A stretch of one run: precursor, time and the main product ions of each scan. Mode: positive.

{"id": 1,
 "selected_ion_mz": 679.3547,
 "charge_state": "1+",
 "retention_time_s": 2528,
 "peaks": [[184.056,494],[184.995,148],[186.118,107],[360.154,77],[485.176,118],[538.464,121],[563.278,90],[580.356,84],[618.760,136],[619.552,110],[620.577,96],[621.492,285],[661.463,714],[662.453,1000]]}

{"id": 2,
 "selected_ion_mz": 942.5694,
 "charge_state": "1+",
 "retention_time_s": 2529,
 "peaks": [[615.382,171],[630.199,159],[667.700,271],[780.667,175],[802.716,265],[804.607,175],[812.739,208],[855.946,240],[857.594,636],[882.616,386],[883.474,183],[923.640,349],[924.672,1000],[925.720,395]]}

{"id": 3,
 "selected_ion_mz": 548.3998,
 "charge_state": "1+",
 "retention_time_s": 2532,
 "peaks": [[155.008,62],[376.388,1000],[394.399,490],[474.364,162],[530.389,250],[548.398,255]]}

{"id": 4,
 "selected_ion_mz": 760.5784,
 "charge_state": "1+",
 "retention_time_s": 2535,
 "peaks": [[183.980,437],[522.418,46],[575.639,31],[601.556,77],[619.542,1000],[742.589,334]]}

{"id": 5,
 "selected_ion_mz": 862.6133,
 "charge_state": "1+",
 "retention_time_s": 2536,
 "peaks": [[481.874,100],[504.064,154],[520.589,208],[523.336,98],[538.297,93],[655.544,169],[677.638,205],[682.663,88],[742.598,189],[775.580,1000],[803.232,105],[844.672,697],[845.743,123],[847.538,172]]}

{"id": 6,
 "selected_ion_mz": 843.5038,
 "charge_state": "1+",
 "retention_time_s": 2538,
 "peaks": [[120.965,550],[184.071,115],[195.000,105],[283.015,30],[339.285,1000],[361.266,115],[385.268,706],[407.250,930],[425.261,32],[441.231,41],[459.242,572],[487.213,44],[505.225,901]]}

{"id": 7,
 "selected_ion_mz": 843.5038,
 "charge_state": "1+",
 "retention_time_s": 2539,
 "peaks": [[339.396,39],[407.288,81],[459.242,389],[505.272,1000],[825.607,110]]}

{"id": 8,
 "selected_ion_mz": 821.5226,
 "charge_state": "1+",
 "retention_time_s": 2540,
 "peaks": [[339.305,919],[385.328,1000],[482.289,150],[483.279,145],[604.105,152],[649.774,127],[693.368,129],[723.459,149],[734.684,261],[762.432,482],[791.529,138],[794.589,125],[803.522,556],[804.648,214]]}

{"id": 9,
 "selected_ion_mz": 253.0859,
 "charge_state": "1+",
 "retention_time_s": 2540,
 "peaks": [[95.084,145],[108.925,1000],[109.100,122],[116.966,665],[123.115,95],[126.935,128],[132.961,276],[150.954,157],[168.982,724],[192.999,105],[195.033,395],[196.167,96],[229.920,417],[235.201,74]]}

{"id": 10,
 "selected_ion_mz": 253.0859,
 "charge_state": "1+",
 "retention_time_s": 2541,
 "peaks": [[168.983,50],[175.045,32],[177.057,34],[192.990,269],[194.980,1000],[207.173,146],[210.991,527],[217.093,111],[225.197,35],[235.088,721],[236.146,41]]}

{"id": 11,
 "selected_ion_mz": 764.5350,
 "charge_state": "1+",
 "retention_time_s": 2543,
 "peaks": [[184.026,196],[267.297,32],[339.317,82],[579.590,132],[581.457,62],[623.528,1000],[666.479,34],[705.541,77],[721.629,35],[729.283,41],[746.548,335],[747.558,53]]}

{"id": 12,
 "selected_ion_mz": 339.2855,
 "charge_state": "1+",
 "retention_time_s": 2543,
 "peaks": [[93.069,33],[95.084,143],[97.100,111],[107.084,49],[109.100,113],[111.115,58],[121.100,120],[123.115,49],[135.115,122],[149.130,65],[163.146,34],[247.239,43],[265.249,54],[339.285,1000]]}

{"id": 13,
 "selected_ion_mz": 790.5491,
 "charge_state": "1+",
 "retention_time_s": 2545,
 "peaks": [[184.078,237],[184.953,82],[435.283,1000],[437.298,149],[453.154,112],[461.272,149],[463.259,841],[479.224,80],[591.463,270],[605.685,711],[649.652,206],[731.542,89],[772.617,302],[773.897,277]]}

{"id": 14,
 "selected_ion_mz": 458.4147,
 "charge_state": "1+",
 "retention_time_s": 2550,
 "peaks": [[156.136,156],[174.147,1000],[325.306,533],[440.404,55],[458.414,936]]}

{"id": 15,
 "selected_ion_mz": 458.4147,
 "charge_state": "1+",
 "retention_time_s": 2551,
 "peaks": [[156.102,51],[174.101,499],[325.305,1000],[440.430,96]]}

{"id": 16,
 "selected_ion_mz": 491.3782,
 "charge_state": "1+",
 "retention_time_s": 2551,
 "peaks": [[184.030,202],[252.222,150],[253.319,170],[307.302,116],[351.185,155],[372.184,140],[399.343,127],[433.245,249],[435.309,163],[455.093,134],[463.308,167],[464.379,169],[473.422,1000],[474.226,978]]}

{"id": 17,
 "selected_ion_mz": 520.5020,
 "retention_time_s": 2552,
 "peaks": [[252.265,112],[264.265,1000],[282.275,212],[464.272,51],[502.491,45],[520.502,72]]}

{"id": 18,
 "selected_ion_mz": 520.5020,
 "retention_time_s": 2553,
 "peaks": [[264.217,778],[282.185,91],[462.071,33],[464.326,121],[490.558,130],[502.509,1000],[503.370,272],[512.044,36]]}

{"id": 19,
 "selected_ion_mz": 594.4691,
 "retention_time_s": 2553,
 "peaks": [[104.106,1000],[105.109,272],[184.071,128],[185.074,34],[594.468,882]]}

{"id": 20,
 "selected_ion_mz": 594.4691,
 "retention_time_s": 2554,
 "peaks": [[184.013,120],[400.198,114],[517.625,91],[523.319,135],[532.356,104],[533.327,325],[534.616,171],[535.580,152],[536.440,128],[575.525,450],[576.440,894],[577.354,1000],[578.284,111],[585.882,198]]}

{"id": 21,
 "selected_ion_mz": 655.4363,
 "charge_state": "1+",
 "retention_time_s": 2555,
 "peaks": [[224.191,199],[370.025,134],[371.226,160],[385.355,296],[508.321,176],[556.995,141],[593.130,185],[594.387,365],[595.492,156],[599.288,959],[623.529,279],[637.512,1000],[638.361,407],[646.047,357]]}

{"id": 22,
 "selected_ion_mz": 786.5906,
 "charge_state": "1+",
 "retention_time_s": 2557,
 "peaks": [[183.992,1000],[185.057,42],[447.187,48],[448.301,45],[456.157,48],[475.253,78],[476.386,42],[520.217,109],[522.407,374],[601.723,75],[645.604,99],[727.676,166],[768.638,765],[769.756,85]]}

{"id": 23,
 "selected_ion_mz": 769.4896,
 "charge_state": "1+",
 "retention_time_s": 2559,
 "peaks": [[120.965,800],[184.071,592],[185.075,71],[195.000,138],[311.254,997],[313.269,277],[333.236,137],[337.269,288],[339.285,1000],[361.267,125],[431.211,813],[433.228,182],[457.227,200],[459.242,752]]}

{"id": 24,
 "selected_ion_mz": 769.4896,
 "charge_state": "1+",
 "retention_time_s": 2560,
 "peaks": [[184.137,41],[311.283,47],[339.355,41],[431.243,975],[433.269,223],[457.269,267],[459.265,1000],[485.485,31],[710.589,112],[751.660,156]]}

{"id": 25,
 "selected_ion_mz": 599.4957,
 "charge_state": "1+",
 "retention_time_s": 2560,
 "peaks": [[93.069,254],[95.084,594],[97.100,130],[107.084,252],[109.100,334],[119.084,127],[121.099,420],[123.115,260],[133.099,133],[135.115,331],[147.115,123],[149.130,199],[163.146,118],[599.495,1000]]}

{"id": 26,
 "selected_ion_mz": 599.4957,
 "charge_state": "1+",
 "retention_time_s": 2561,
 "peaks": [[161.056,530],[261.227,348],[263.252,492],[265.309,270],[311.302,493],[317.257,850],[319.283,755],[337.218,902],[339.285,593],[507.544,320],[543.546,287],[555.394,347],[581.422,1000],[590.622,479]]}

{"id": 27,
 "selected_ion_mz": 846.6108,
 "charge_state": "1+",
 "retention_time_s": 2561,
 "peaks": [[120.964,79],[164.918,143],[184.070,848],[185.075,78],[252.264,155],[253.268,109],[264.265,1000],[265.268,965],[266.271,212],[282.274,95],[283.278,97],[504.500,96],[506.515,59],[663.485,275]]}

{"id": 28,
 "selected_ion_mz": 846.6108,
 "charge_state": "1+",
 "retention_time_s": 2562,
 "peaks": [[460.386,252],[503.549,352],[504.584,311],[507.282,374],[510.481,347],[520.354,266],[521.509,368],[522.582,506],[661.752,947],[759.773,193],[787.503,1000],[811.005,285],[828.536,938],[830.326,187]]}

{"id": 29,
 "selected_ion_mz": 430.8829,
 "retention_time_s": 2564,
 "peaks": [[208.954,97],[210.934,58],[311.354,139],[318.884,407],[320.876,1000],[413.242,44]]}

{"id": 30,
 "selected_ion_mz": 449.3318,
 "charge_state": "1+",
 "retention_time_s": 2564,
 "peaks": [[109.100,518],[168.220,434],[192.112,656],[237.287,402],[254.999,633],[260.990,784],[298.277,1000],[315.018,408],[351.375,724],[360.191,447],[393.077,704],[407.336,498]]}

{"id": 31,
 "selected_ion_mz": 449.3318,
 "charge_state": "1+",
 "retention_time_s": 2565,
 "peaks": [[170.960,58],[308.273,99],[311.244,105],[323.201,91],[329.239,130],[389.364,206],[390.833,138],[393.145,335],[396.060,72],[405.134,134],[413.475,66],[431.298,1000],[432.010,322],[433.064,165]]}

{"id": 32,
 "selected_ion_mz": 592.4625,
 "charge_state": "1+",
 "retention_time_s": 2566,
 "peaks": [[104.106,1000],[184.071,165],[592.461,416]]}

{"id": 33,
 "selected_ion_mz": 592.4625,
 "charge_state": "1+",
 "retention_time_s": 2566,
 "peaks": [[183.999,332],[391.361,130],[397.723,59],[486.546,48],[495.601,47],[515.484,199],[531.412,756],[532.451,169],[533.477,246],[534.318,55],[573.428,86],[574.440,1000],[575.326,379],[584.043,284]]}

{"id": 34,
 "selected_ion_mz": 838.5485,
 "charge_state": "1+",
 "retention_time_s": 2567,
 "peaks": [[551.532,154],[574.292,110],[580.560,125],[620.194,138],[631.644,129],[653.605,315],[655.451,263],[735.439,274],[751.656,192],[775.848,142],[778.905,216],[779.682,1000],[807.555,110],[820.630,599]]}

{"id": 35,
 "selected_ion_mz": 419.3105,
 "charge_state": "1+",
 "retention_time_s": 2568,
 "peaks": [[85.101,55],[127.051,232],[148.948,297],[275.074,1000],[293.120,163],[401.145,43]]}

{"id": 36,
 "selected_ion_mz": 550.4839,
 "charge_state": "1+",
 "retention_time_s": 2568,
 "peaks": [[95.084,483],[96.088,108],[97.100,216],[109.100,292],[111.115,107],[121.100,206],[123.115,211],[135.115,188],[376.389,128],[377.392,115],[378.395,457],[396.405,232],[532.396,120],[550.483,1000]]}

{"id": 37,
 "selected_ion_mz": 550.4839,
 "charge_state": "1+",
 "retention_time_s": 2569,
 "peaks": [[237.259,61],[238.271,34],[239.245,42],[265.252,35],[266.308,51],[395.469,58],[396.395,147],[507.543,86],[532.418,1000],[533.270,192]]}

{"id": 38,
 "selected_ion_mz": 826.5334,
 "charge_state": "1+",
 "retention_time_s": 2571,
 "peaks": [[184.030,276],[522.357,81],[606.308,153],[614.459,73],[619.482,76],[641.542,260],[739.677,74],[742.542,96],[766.545,113],[767.713,1000],[781.001,109],[790.650,134],[808.630,477],[809.683,80]]}

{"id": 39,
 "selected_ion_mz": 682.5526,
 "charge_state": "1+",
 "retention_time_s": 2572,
 "peaks": [[264.224,755],[282.211,38],[325.203,37],[488.043,43],[490.560,80],[497.355,42],[502.504,1000],[504.556,88],[520.554,314],[597.137,35],[623.255,32],[637.536,67],[664.530,76],[665.476,175]]}

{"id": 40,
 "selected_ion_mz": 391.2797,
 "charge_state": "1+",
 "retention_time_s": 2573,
 "peaks": [[113.062,225],[148.960,775],[166.986,192],[261.059,235],[279.089,1000],[373.351,114]]}

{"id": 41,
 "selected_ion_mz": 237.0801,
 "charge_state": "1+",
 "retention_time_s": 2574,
 "peaks": [[116.967,795],[134.977,102],[195.033,1000],[237.080,71]]}

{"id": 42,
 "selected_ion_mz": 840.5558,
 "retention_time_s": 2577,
 "peaks": [[208.022,264],[463.383,594],[485.241,637],[622.308,360],[633.631,275],[655.715,990],[720.624,287],[742.662,283],[753.856,345],[780.678,327],[781.616,1000],[796.613,280],[822.609,670],[823.669,357]]}

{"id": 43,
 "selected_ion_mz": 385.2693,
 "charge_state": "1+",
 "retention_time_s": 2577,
 "peaks": [[91.053,1000],[93.069,786],[95.084,533],[105.069,855],[107.084,448],[117.068,562],[119.084,674],[121.100,276],[129.068,224],[131.084,704],[133.099,364],[145.099,391],[159.114,284],[324.322,241]]}

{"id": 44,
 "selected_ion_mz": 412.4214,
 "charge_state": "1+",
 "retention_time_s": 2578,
 "peaks": [[100.074,37],[111.042,61],[128.069,90],[156.136,31],[171.003,81],[189.013,263],[244.173,57],[297.275,89],[301.137,1000],[328.076,68],[356.262,93],[370.125,44]]}

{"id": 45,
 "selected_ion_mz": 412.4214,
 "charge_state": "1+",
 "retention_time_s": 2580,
 "peaks": [[184.059,135],[217.998,208],[244.262,176],[301.212,148],[336.372,151],[338.285,143],[352.386,289],[355.328,236],[356.344,829],[369.299,161],[370.235,296],[376.348,157],[394.224,1000],[395.285,967]]}

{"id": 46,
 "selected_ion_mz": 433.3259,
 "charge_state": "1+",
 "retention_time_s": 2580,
 "peaks": [[98.983,1000],[105.893,30],[142.042,34],[149.021,692],[208.950,132],[210.947,173],[220.052,30]]}

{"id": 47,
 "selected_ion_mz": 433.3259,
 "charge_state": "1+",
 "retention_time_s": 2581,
 "peaks": [[85.073,200],[99.121,70],[127.105,459],[141.041,563],[210.938,68],[275.068,810],[289.087,1000],[293.155,200],[307.158,271],[318.979,91],[320.905,768],[322.875,527],[415.393,38],[416.279,49]]}

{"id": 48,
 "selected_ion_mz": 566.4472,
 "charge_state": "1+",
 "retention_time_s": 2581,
 "peaks": [[104.106,1000],[124.998,35],[184.071,164],[566.447,440]]}

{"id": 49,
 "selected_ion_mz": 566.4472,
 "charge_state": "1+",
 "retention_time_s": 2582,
 "peaks": [[184.033,265],[372.126,92],[383.352,110],[393.280,84],[408.331,91],[505.327,147],[506.380,277],[507.421,174],[508.324,86],[509.302,93],[510.372,275],[531.502,102],[548.493,1000],[549.525,533]]}

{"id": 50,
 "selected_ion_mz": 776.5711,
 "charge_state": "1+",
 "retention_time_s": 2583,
 "peaks": [[183.976,1000],[185.038,49],[591.574,105],[717.490,49],[758.694,218]]}

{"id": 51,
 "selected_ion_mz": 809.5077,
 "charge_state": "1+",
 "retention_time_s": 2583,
 "peaks": [[146.980,176],[162.027,31],[174.127,31],[184.071,1000],[185.074,111],[195.166,31],[207.996,41],[427.061,31],[541.414,84],[604.522,39],[626.513,164],[665.406,57],[750.510,88]]}

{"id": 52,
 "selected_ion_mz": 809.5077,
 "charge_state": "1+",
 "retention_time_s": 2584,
 "peaks": [[184.169,142],[441.174,90],[590.391,172],[591.390,175],[619.689,140],[624.654,92],[626.543,233],[668.663,119],[681.044,107],[711.778,104],[724.575,476],[749.651,157],[750.515,1000],[791.502,320]]}

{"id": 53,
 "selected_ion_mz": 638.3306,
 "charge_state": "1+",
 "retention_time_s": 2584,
 "peaks": [[147.115,157],[184.071,506],[185.074,138],[239.042,120],[337.019,692],[338.022,349],[393.081,607],[394.084,414],[469.115,116],[470.114,255],[525.173,323],[526.175,842],[581.235,128],[582.238,1000]]}

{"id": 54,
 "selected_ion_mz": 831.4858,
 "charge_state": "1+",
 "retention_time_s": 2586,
 "peaks": [[184.071,112],[265.005,37],[283.015,1000],[549.480,225]]}

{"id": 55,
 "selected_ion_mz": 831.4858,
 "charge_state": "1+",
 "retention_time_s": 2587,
 "peaks": [[283.017,1000],[549.555,231],[571.621,350],[589.565,64],[772.568,49]]}

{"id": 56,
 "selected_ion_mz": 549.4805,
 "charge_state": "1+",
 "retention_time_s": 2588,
 "peaks": [[95.084,478],[97.100,225],[109.100,306],[111.115,100],[121.100,208],[123.115,210],[135.115,216],[137.131,117],[149.130,106],[237.218,194],[239.234,117],[377.392,210],[395.403,104],[549.480,1000]]}

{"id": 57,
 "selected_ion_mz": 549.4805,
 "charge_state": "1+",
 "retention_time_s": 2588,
 "peaks": [[135.053,42],[149.182,33],[219.250,50],[237.200,277],[239.223,199],[265.245,67],[293.240,36],[377.384,46],[394.434,54],[475.581,91],[493.381,59],[530.546,110],[531.465,1000],[532.369,60]]}

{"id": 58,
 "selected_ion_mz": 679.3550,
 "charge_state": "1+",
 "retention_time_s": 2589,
 "peaks": [[132.066,40],[133.083,90],[147.962,37],[184.071,1000],[185.075,155],[186.075,108],[221.147,41],[326.352,45]]}

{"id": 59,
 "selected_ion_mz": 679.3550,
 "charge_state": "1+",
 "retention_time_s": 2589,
 "peaks": [[184.009,233],[184.995,309],[265.178,156],[423.034,125],[491.448,227],[594.434,145],[618.540,144],[619.431,212],[621.570,119],[628.033,185],[635.649,211],[661.497,335],[662.472,1000],[670.188,310]]}

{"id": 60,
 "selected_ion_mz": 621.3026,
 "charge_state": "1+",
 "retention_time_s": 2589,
 "peaks": [[159.078,35],[213.161,36],[215.140,87],[223.049,106],[243.171,35],[271.202,196],[279.111,171],[335.173,142],[377.086,36],[433.148,260],[453.117,111],[509.178,266],[565.241,43],[621.301,1000]]}

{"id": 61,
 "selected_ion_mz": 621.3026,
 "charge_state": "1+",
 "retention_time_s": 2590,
 "peaks": [[215.066,32],[241.114,50],[271.143,130],[279.080,55],[335.125,169],[433.137,151],[453.082,36],[509.174,373],[565.243,1000]]}

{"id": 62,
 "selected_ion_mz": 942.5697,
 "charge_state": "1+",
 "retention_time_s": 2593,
 "peaks": [[679.347,276],[772.660,217],[808.623,233],[812.681,308],[822.561,1000],[832.688,189],[855.046,167],[857.787,912],[882.563,262],[883.567,414],[906.069,206],[915.411,821],[924.659,529],[925.837,656]]}

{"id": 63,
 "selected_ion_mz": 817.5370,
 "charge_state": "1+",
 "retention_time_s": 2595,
 "peaks": [[104.107,47],[136.110,84],[184.071,1000],[185.074,116],[195.001,276],[198.975,69],[259.150,50],[364.927,51],[439.860,55],[461.195,99],[479.208,108],[599.375,117],[611.859,50],[729.873,54]]}

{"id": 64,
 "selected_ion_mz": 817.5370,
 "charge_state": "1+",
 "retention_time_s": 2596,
 "peaks": [[184.045,179],[437.264,250],[461.246,1000],[463.245,809],[464.191,248],[475.368,135],[479.264,298],[505.377,251],[599.589,323],[600.211,158],[632.643,203],[645.562,325],[696.613,127],[758.575,403]]}

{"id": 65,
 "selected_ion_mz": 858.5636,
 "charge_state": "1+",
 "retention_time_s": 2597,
 "peaks": [[183.945,1000],[282.969,246],[598.594,155],[673.614,718],[675.623,168],[708.379,175],[755.218,201],[771.532,791],[773.199,247],[776.727,179],[798.413,214],[799.571,527],[840.362,189],[840.984,229]]}

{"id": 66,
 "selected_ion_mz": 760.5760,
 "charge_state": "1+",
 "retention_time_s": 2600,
 "peaks": [[184.007,1000],[496.465,43],[522.421,53],[575.659,76],[601.709,32],[619.557,307],[663.547,61],[742.638,479],[743.594,45]]}

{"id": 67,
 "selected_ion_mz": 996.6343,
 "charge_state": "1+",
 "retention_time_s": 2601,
 "peaks": [[492.574,231],[510.403,99],[605.525,91],[654.655,99],[816.669,115],[834.705,66],[853.757,62],[856.705,88],[884.818,52],[938.487,53],[977.664,65],[978.766,1000],[979.743,102],[988.660,52]]}

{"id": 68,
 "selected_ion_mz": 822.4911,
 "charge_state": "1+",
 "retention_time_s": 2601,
 "peaks": [[164.004,68],[219.171,133],[241.153,31],[282.143,32],[325.148,65],[368.153,246],[370.169,30],[382.169,54],[386.163,160],[586.317,351],[601.340,48],[604.327,144],[766.430,65],[822.492,1000]]}

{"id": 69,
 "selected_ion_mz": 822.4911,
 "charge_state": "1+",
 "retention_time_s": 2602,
 "peaks": [[325.136,59],[368.134,266],[382.153,109],[386.146,153],[586.321,1000],[588.359,66],[601.394,44],[604.360,496],[765.469,35],[766.471,325]]}

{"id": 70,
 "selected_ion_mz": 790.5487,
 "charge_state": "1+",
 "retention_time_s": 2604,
 "peaks": [[184.012,238],[435.186,269],[437.178,92],[461.169,153],[485.218,151],[605.576,1000],[644.412,84],[730.840,84],[731.499,393],[747.557,79],[771.961,114],[772.645,440],[773.541,82],[784.702,74]]}

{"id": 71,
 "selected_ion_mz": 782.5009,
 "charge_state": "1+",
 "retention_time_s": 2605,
 "peaks": [[146.980,79],[184.071,302],[219.171,1000],[260.161,458],[303.166,212],[346.172,307],[599.492,67]]}

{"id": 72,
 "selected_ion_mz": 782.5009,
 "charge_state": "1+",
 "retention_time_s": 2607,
 "peaks": [[219.149,59],[260.099,321],[303.092,61],[346.100,334],[564.334,1000],[599.548,63],[641.475,48],[723.611,388],[739.579,35],[764.598,56]]}

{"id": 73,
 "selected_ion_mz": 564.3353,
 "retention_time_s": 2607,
 "peaks": [[219.171,1000],[260.161,318],[346.171,363]]}

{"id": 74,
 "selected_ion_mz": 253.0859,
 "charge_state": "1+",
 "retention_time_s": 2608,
 "peaks": [[95.084,135],[108.925,1000],[109.100,117],[116.966,732],[123.115,64],[126.935,113],[132.961,258],[150.953,137],[168.982,474],[193.000,89],[195.033,340],[196.167,71],[229.921,212],[239.916,74]]}

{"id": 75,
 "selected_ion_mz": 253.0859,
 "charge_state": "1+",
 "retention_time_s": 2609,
 "peaks": [[59.091,274],[122.997,47],[169.038,75],[174.970,75],[177.063,48],[192.945,347],[195.006,1000],[197.051,78],[207.095,37],[210.980,739],[217.234,116],[225.171,37],[235.129,795],[236.133,34]]}

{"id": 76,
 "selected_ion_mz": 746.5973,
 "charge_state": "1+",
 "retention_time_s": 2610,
 "peaks": [[184.009,1000],[364.282,255],[383.302,134],[547.374,68],[605.560,124],[623.626,35],[661.152,32],[676.271,34],[687.533,92],[728.579,221],[729.594,50]]}

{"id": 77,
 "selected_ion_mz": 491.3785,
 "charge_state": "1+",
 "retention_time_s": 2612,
 "peaks": [[389.356,160],[392.450,150],[427.515,172],[431.217,806],[444.169,126],[455.177,241],[456.247,176],[457.208,103],[459.310,201],[464.231,152],[473.468,1000],[474.433,430],[480.220,155],[483.313,177]]}

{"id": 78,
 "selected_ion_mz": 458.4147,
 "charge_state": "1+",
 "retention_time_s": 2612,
 "peaks": [[98.095,32],[116.105,29],[156.136,152],[174.146,940],[325.306,600],[440.404,56],[458.414,1000]]}

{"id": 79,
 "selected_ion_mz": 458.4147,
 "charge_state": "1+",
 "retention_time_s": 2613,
 "peaks": [[156.009,51],[174.054,440],[325.306,1000],[440.406,150],[441.424,47],[458.421,796]]}

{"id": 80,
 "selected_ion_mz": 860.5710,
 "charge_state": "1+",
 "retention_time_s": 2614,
 "peaks": [[130.058,31],[184.071,1000],[185.074,104],[195.836,33],[207.995,84],[316.960,31],[362.992,30],[596.629,39],[673.999,37],[773.499,119],[786.056,34],[853.328,35]]}

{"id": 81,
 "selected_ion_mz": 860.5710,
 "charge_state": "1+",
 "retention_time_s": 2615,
 "peaks": [[184.018,278],[503.273,343],[504.352,242],[600.694,865],[618.549,333],[653.618,307],[675.542,1000],[742.370,340],[773.570,809],[801.502,380],[802.350,300],[834.429,323],[842.598,886],[843.649,455]]}

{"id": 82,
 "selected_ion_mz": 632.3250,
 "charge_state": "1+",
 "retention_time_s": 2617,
 "peaks": [[163.162,510],[341.343,488],[372.087,358],[441.198,311],[498.427,258],[527.397,429],[545.534,241],[562.234,1000],[571.769,336],[574.232,366],[576.370,620],[580.438,278],[614.299,964],[615.337,386]]}

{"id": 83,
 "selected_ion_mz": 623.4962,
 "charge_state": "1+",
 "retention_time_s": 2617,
 "peaks": [[91.053,467],[93.069,362],[95.084,625],[105.069,343],[107.084,207],[109.100,417],[117.068,339],[119.084,363],[123.115,196],[131.084,423],[133.099,211],[145.099,274],[184.071,223],[623.495,1000]]}

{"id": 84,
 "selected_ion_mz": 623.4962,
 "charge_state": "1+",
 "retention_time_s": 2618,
 "peaks": [[239.218,177],[241.173,121],[293.276,146],[313.214,1000],[337.311,464],[339.405,249],[361.312,116],[367.370,384],[435.099,140],[511.270,243],[549.492,129],[566.316,123],[567.276,494],[605.517,166]]}

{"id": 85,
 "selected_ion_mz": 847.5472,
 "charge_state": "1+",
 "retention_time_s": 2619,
 "peaks": [[97.063,54],[163.109,48],[184.071,248],[205.156,234],[219.171,1000],[280.971,69],[298.989,144],[305.983,47],[313.273,50],[334.169,65],[549.482,78],[552.336,114],[636.427,55],[847.552,54]]}

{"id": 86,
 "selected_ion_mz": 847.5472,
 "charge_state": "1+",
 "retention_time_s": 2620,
 "peaks": [[219.246,218],[298.995,307],[517.711,176],[549.426,197],[552.448,791],[582.465,123],[611.266,125],[661.664,163],[662.789,381],[703.487,189],[770.579,1000],[787.911,167],[788.623,204],[829.660,193]]}

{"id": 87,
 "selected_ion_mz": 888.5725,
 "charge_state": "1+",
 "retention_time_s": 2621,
 "peaks": [[507.439,97],[624.558,120],[645.317,97],[726.452,113],[785.340,99],[801.634,1000],[812.951,100],[828.694,132],[829.710,114],[831.290,101],[846.396,207],[870.510,186],[878.842,92],[879.519,124]]}

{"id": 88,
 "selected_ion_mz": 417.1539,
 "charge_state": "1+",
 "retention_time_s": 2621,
 "peaks": [[117.009,24],[147.019,49],[147.115,193],[161.130,21],[165.029,46],[189.161,27],[210.989,21],[215.140,45],[223.049,52],[228.999,262],[279.111,47],[305.030,61],[361.092,116],[417.154,1000]]}

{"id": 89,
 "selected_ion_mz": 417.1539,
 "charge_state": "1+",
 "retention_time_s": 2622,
 "peaks": [[147.071,37],[159.102,32],[165.076,34],[215.145,196],[223.080,122],[229.000,120],[271.159,69],[279.099,457],[305.017,218],[335.213,581],[361.088,1000],[362.097,36],[399.320,147],[400.393,36]]}

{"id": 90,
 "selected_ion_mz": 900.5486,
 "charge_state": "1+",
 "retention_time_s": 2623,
 "peaks": [[114.036,44],[115.892,60],[184.071,1000],[237.985,47],[249.105,59],[342.968,54],[423.884,57],[441.836,46],[474.553,51],[475.190,57],[534.560,60],[693.037,55],[811.502,61],[815.464,83]]}

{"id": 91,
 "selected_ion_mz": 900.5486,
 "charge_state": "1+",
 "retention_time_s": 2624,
 "peaks": [[559.033,202],[562.339,194],[696.459,203],[715.706,586],[813.629,360],[815.586,594],[818.672,257],[835.125,323],[841.723,194],[842.711,441],[864.695,385],[880.781,246],[882.323,682],[883.261,1000]]}

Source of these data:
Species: Homo sapiens
Mass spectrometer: LTQ Orbitrap Velos
Sample: material: cultured lung cells, lipid extract; treatment: pandemic H1N1 influenza virus (Cal04); extract: MPLEx chloroform/methanol, organic phase (lipids); strain: Calu-3; method: lipidomics LC-MS/MS, positive mode, C18 column, LTQ Orbitrap Velos; time: 24 h
Title: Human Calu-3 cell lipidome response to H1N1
